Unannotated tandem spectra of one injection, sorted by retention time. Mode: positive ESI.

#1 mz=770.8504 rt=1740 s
MZ = np.array([90.9771, 97.0217, 158.9640, 190.8116, 225.2255, 226.9513, 260.0219, 294.9378, 362.9247, 430.9167, 653.1319])
relInt = np.array([251, 11, 388, 12, 12, 999, 11, 20, 118, 17, 14])

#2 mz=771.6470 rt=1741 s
MZ = np.array([90.9773, 95.0862, 120.9700, 123.8455, 136.8834, 145.9067, 158.9636, 226.9512, 227.9550, 362.9254, 495.4387, 517.4228, 521.4521, 543.4377, 560.7968, 571.4669, 771.6454])
relInt = np.array([154, 57, 34, 32, 38, 33, 216, 629, 78, 66, 65, 57, 56, 67, 46, 53, 999])

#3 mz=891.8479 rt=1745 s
MZ = np.array([226.9495, 255.2258, 294.9115, 296.2907, 307.3109, 308.2589, 308.2944, 309.3263, 310.3103, 325.3207, 327.3367, 564.8156, 569.4562, 589.5698, 591.5807, 823.6812, 848.6325])
relInt = np.array([22, 16, 18, 15, 435, 34, 999, 137, 318, 371, 121, 16, 26, 128, 97, 176, 17])

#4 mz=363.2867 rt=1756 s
MZ = np.array([89.0602, 90.9544, 90.9772, 158.9639, 226.9510, 321.2412, 363.2866])
relInt = np.array([22, 10, 999, 424, 41, 24, 384])

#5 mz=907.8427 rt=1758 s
MZ = np.array([226.9510, 307.3104, 308.2944, 325.3211, 589.5665])
relInt = np.array([21, 402, 999, 432, 325])

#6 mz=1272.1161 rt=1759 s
MZ = np.array([76.8782, 564.4481, 656.0538, 689.5955, 971.8571, 1272.1176])
relInt = np.array([21, 30, 26, 999, 192, 958])

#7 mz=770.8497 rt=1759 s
MZ = np.array([81.0706, 83.0860, 85.1016, 90.9773, 92.1053, 95.0860, 109.1013, 111.1174, 121.1010, 158.9640, 175.1946, 226.9514, 281.8040, 292.1335, 294.9361, 362.9251, 493.4267, 495.4372, 508.1451, 515.4041, 517.4214, 521.4563, 543.4376, 549.4848, 571.4707])
relInt = np.array([27, 19, 16, 210, 19, 27, 18, 12, 13, 346, 12, 999, 12, 14, 20, 106, 42, 52, 14, 17, 28, 29, 52, 24, 43])

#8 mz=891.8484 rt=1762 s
MZ = np.array([90.9389, 307.3098, 308.2946, 309.3266, 310.3108, 325.3207, 327.3364, 421.3936, 456.8635, 467.7913, 506.6964, 569.4548, 589.5624, 591.5826, 823.6821])
relInt = np.array([14, 402, 999, 122, 228, 369, 94, 16, 15, 16, 15, 19, 156, 111, 134])

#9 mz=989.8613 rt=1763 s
MZ = np.array([118.9345, 170.0588, 689.5939, 705.5882, 936.0299, 989.8591])
relInt = np.array([17, 18, 409, 462, 17, 999])

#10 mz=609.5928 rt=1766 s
MZ = np.array([200.9520, 307.3104, 308.2943, 309.3260, 310.3100, 325.3210, 327.3366, 573.5695, 591.5810])
relInt = np.array([22, 271, 924, 281, 999, 264, 251, 12, 102])

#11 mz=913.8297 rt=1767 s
MZ = np.array([95.0685, 118.0879, 226.9513, 406.8555, 564.9302, 613.5636, 629.5573, 787.7607, 913.8312])
relInt = np.array([15, 15, 30, 18, 16, 320, 440, 20, 999])

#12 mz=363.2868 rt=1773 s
MZ = np.array([90.9772, 158.9639, 226.9511, 321.2393, 363.2864])
relInt = np.array([999, 415, 31, 28, 413])

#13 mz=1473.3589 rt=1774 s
MZ = np.array([98.0995, 164.1613, 307.3103, 308.2930, 309.2982, 316.8207, 325.3209, 326.3275, 400.8961, 414.8345, 486.8015, 518.7388, 589.5665, 590.5643, 826.9282])
relInt = np.array([38, 38, 398, 999, 195, 39, 373, 64, 39, 44, 47, 44, 274, 150, 54])

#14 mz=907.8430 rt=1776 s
MZ = np.array([226.9513, 307.3106, 308.2946, 325.3211, 571.5604, 589.5661])
relInt = np.array([21, 409, 999, 438, 10, 303])

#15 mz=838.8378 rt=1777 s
MZ = np.array([90.9771, 95.0859, 158.9639, 212.0954, 226.9513, 287.6921, 294.9390, 319.0085, 362.9258, 430.9118, 562.4879, 584.4696])
relInt = np.array([183, 27, 273, 16, 999, 14, 67, 15, 199, 70, 27, 24])

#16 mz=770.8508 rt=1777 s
MZ = np.array([83.0859, 85.1020, 90.9772, 92.1109, 95.0861, 99.1177, 109.1017, 141.1636, 158.9639, 226.9513, 294.9373, 362.9261, 430.9127, 497.4568, 497.5741, 507.4694, 515.4147, 551.5017, 643.3550])
relInt = np.array([11, 77, 213, 24, 12, 10, 11, 11, 355, 999, 37, 95, 22, 18, 14, 14, 11, 18, 15])

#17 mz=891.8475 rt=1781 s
MZ = np.array([257.9264, 284.3300, 307.3100, 308.2946, 309.2959, 309.3264, 310.3097, 325.3216, 326.7583, 327.3363, 393.4664, 424.2757, 511.4391, 589.5604, 591.5830, 648.1617, 656.9006, 823.6708])
relInt = np.array([14, 13, 370, 999, 18, 136, 348, 414, 15, 133, 17, 17, 16, 141, 133, 16, 15, 71])

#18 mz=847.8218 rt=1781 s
MZ = np.array([81.0706, 90.9771, 92.1029, 95.0861, 106.9205, 170.9661, 281.2947, 282.2785, 299.3066, 307.3105, 308.2945, 309.3284, 310.3106, 325.3208, 327.3366, 549.2538, 563.5499, 591.5781])
relInt = np.array([31, 37, 32, 54, 26, 25, 183, 461, 207, 397, 999, 171, 579, 388, 137, 28, 142, 90])

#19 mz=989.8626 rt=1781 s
MZ = np.array([79.0239, 92.1048, 95.0142, 131.1065, 505.3709, 567.6516, 609.4597, 689.5942, 705.5892, 989.8602])
relInt = np.array([20, 23, 19, 19, 24, 23, 23, 385, 556, 999])

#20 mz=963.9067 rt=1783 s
MZ = np.array([83.0860, 92.1044, 100.1126, 117.1388, 226.9503, 295.0646, 311.2943, 364.3571, 381.3836, 390.6684, 437.9119, 442.4029, 474.3682, 645.6284, 662.5434, 663.5432, 773.4338, 919.9919])
relInt = np.array([13, 17, 396, 30, 23, 16, 14, 302, 999, 17, 13, 15, 13, 853, 55, 70, 17, 16])

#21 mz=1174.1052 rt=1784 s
MZ = np.array([307.3106, 308.2926, 309.2976, 309.3274, 310.3080, 311.3147, 325.3210, 326.3242, 327.3374, 328.3388, 352.8083, 591.5823, 592.5863, 613.7261, 953.4120, 990.7648])
relInt = np.array([439, 999, 339, 392, 928, 477, 428, 158, 365, 165, 37, 337, 360, 45, 41, 64])

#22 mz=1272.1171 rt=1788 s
MZ = np.array([90.0968, 98.0387, 153.8975, 163.1765, 318.1445, 403.9598, 516.3189, 572.4931, 645.2426, 687.5788, 689.5996, 971.8549, 987.8467, 1272.1167])
relInt = np.array([12, 16, 15, 22, 18, 17, 17, 16, 19, 660, 32, 176, 165, 999])

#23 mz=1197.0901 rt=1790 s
MZ = np.array([250.9515, 586.2751, 613.5638, 614.5677, 654.4780, 896.8202, 1090.5173, 1197.0891])
relInt = np.array([32, 44, 419, 481, 37, 75, 41, 999])

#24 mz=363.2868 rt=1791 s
MZ = np.array([89.0603, 90.9772, 158.9639, 226.9514, 321.2391, 363.2865])
relInt = np.array([21, 999, 422, 42, 23, 390])

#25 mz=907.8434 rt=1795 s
MZ = np.array([226.9513, 307.3107, 308.2945, 325.3210, 589.5660])
relInt = np.array([39, 420, 999, 401, 285])

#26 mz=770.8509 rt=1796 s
MZ = np.array([85.1017, 90.9772, 158.9639, 194.9872, 226.9512, 241.8685, 294.9383, 362.9262, 371.1589, 430.9118, 447.5159, 555.0272])
relInt = np.array([46, 214, 352, 11, 999, 11, 42, 132, 10, 19, 11, 13])

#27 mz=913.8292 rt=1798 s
MZ = np.array([90.9769, 92.1119, 158.0123, 446.8760, 582.7034, 603.5604, 613.5637, 629.5585, 655.8351, 868.6978, 913.8363])
relInt = np.array([18, 20, 21, 27, 26, 21, 380, 562, 21, 22, 999])

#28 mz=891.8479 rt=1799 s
MZ = np.array([92.1045, 263.0998, 307.3101, 308.2945, 309.3270, 310.3097, 325.2847, 325.3213, 327.3368, 343.6554, 455.7745, 506.5001, 534.1630, 589.5656, 591.5805])
relInt = np.array([30, 14, 342, 999, 120, 323, 18, 388, 101, 16, 15, 15, 18, 114, 84])

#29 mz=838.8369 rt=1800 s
MZ = np.array([90.9771, 95.0858, 158.9640, 176.9697, 226.9513, 294.9385, 362.9250, 430.9138, 562.4854, 583.4720, 584.4735, 618.9518])
relInt = np.array([161, 17, 226, 12, 999, 51, 224, 58, 21, 16, 26, 16])

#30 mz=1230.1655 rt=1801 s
MZ = np.array([100.1124, 117.1388, 200.1488, 364.3561, 381.3834, 501.8678, 645.6275, 844.6013, 1184.0328])
relInt = np.array([332, 32, 32, 235, 999, 35, 779, 35, 33])

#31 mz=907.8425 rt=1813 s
MZ = np.array([226.9520, 307.3105, 308.2944, 325.3209, 571.5563, 589.5659])
relInt = np.array([21, 410, 999, 402, 17, 310])

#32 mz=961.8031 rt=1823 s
MZ = np.array([81.0707, 83.0863, 93.0709, 95.0860, 97.1015, 135.1174, 251.7232, 265.2524, 272.2018, 311.2981, 323.2573, 339.2898, 381.3855, 459.4681, 571.4733, 661.5370, 705.5904, 743.8107, 825.6948, 961.8041])
relInt = np.array([13, 14, 10, 15, 8, 9, 9, 12, 10, 10, 38, 42, 14, 9, 14, 389, 12, 10, 117, 999])

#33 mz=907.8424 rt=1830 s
MZ = np.array([226.9508, 307.3104, 308.2944, 325.3210, 589.5659])
relInt = np.array([24, 397, 999, 400, 284])

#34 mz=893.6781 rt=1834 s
MZ = np.array([81.0706, 83.0861, 88.0762, 90.0919, 90.9775, 95.0860, 97.1015, 121.1015, 135.1167, 195.0363, 307.3114, 308.2899, 309.2978, 310.3029, 326.3223, 543.4358, 547.4714, 549.4879, 569.4542, 571.4702, 825.6931])
relInt = np.array([15, 17, 54, 31, 15, 36, 13, 15, 15, 21, 37, 64, 55, 13, 18, 11, 47, 119, 77, 150, 999])

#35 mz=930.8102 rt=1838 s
MZ = np.array([88.0763, 88.0985, 629.5587, 630.5617])
relInt = np.array([999, 14, 57, 134])

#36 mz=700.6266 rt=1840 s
MZ = np.array([85.1019, 89.0062, 105.0702, 106.0737, 115.0215, 117.0699, 143.0160, 161.0264, 355.2999, 384.3257, 385.3295, 400.3212, 401.3608, 417.3465, 418.3504])
relInt = np.array([22, 331, 75, 10, 301, 11, 999, 83, 10, 117, 46, 24, 43, 25, 28])

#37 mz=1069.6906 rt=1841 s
MZ = np.array([90.9772, 90.9998, 158.9640, 226.9512, 226.9726, 865.7222])
relInt = np.array([999, 12, 683, 233, 11, 72])

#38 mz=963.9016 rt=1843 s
MZ = np.array([83.0861, 92.1116, 100.1125, 117.1387, 254.7911, 364.3567, 381.3831, 448.2412, 645.6278, 662.5364, 663.5397])
relInt = np.array([14, 19, 344, 50, 10, 233, 999, 12, 694, 47, 72])

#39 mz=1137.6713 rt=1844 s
MZ = np.array([90.9772, 158.9640, 211.1096, 226.9513, 314.3182, 413.4262, 521.4175, 575.5048, 597.4824, 715.2892, 865.7222])
relInt = np.array([936, 931, 16, 999, 17, 19, 18, 52, 79, 22, 356])

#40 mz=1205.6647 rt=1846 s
MZ = np.array([90.9772, 92.1123, 158.9639, 226.9512, 406.9107, 549.1337, 591.1003])
relInt = np.array([935, 24, 999, 871, 23, 23, 21])

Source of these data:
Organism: Homo sapiens
Acquired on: Exactive (Thermo Scientific)
Material: hepatoma cells
Extract: chloroform/methanol
Treatment: palmitate
Strain: HepG2
Data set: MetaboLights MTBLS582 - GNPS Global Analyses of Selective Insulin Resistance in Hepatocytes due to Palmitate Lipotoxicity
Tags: Homo sapiens
Accession: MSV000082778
